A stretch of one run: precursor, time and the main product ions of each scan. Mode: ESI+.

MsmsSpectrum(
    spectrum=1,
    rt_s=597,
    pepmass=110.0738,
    peakList={
    110.0738: 100,
    97.0133: 6,
    88.0051: 6,
    93.0445: 4
}
)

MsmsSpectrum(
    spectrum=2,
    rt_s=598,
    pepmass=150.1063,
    peakList={
    150.1052: 100,
    134.0767: 18,
    108.0710: 15,
    109.0815: 15,
    133.0795: 11,
    110.0856: 10,
    134.9619: 10,
    111.0804: 8,
    122.0769: 8,
    110.0997: 7,
    80.9516: 5
}
)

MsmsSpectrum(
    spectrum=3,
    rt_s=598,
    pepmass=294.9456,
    peakList={
    90.9781: 100,
    158.9671: 71,
    226.9556: 29,
    276.1811: 14,
    239.1416: 12,
    198.0935: 11,
    252.2715: 11,
    234.2341: 10,
    80.9540: 9,
    98.1038: 8,
    148.0382: 8,
    158.0862: 8,
    169.0778: 8,
    270.9850: 8
}
)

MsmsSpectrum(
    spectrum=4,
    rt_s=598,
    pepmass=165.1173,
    peakList={
    165.1173: 100,
    124.0902: 24,
    125.0847: 14,
    147.0957: 10,
    148.0893: 8,
    107.0628: 7,
    123.0964: 7,
    149.0957: 7,
    83.0644: 6,
    84.0625: 4,
    120.0878: 3,
    121.0870: 3,
    139.1277: 3,
    137.1007: 3
}
)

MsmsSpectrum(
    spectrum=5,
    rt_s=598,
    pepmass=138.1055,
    peakList={
    138.1052: 100,
    97.0763: 7,
    111.0569: 6,
    99.0921: 5,
    98.0663: 5,
    111.0807: 4,
    96.0572: 4,
    96.0688: 3
}
)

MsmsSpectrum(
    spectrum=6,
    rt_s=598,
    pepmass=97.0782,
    peakList={
    97.0766: 100,
    95.7936: 10,
    96.2050: 5
}
)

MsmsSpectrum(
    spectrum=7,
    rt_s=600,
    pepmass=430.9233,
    peakList={
    226.9571: 100,
    158.9661: 69,
    90.9783: 60,
    109.1065: 17,
    232.9003: 14,
    230.9942: 14,
    253.2006: 10,
    227.0498: 8,
    327.1391: 7,
    158.9402: 6,
    322.9792: 6,
    206.8726: 6,
    210.0211: 6,
    320.8731: 5
}
)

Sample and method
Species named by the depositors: Homo sapiens
MS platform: maXis
Material: culture supernatant
Extract: SPE, 100% methanol elution
Medium: reinforced clostridial medium
Method: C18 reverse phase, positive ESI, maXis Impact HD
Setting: anaerobic
Strain: Gardnerella vaginalis JCP8017A
Title: HMP cultures full set
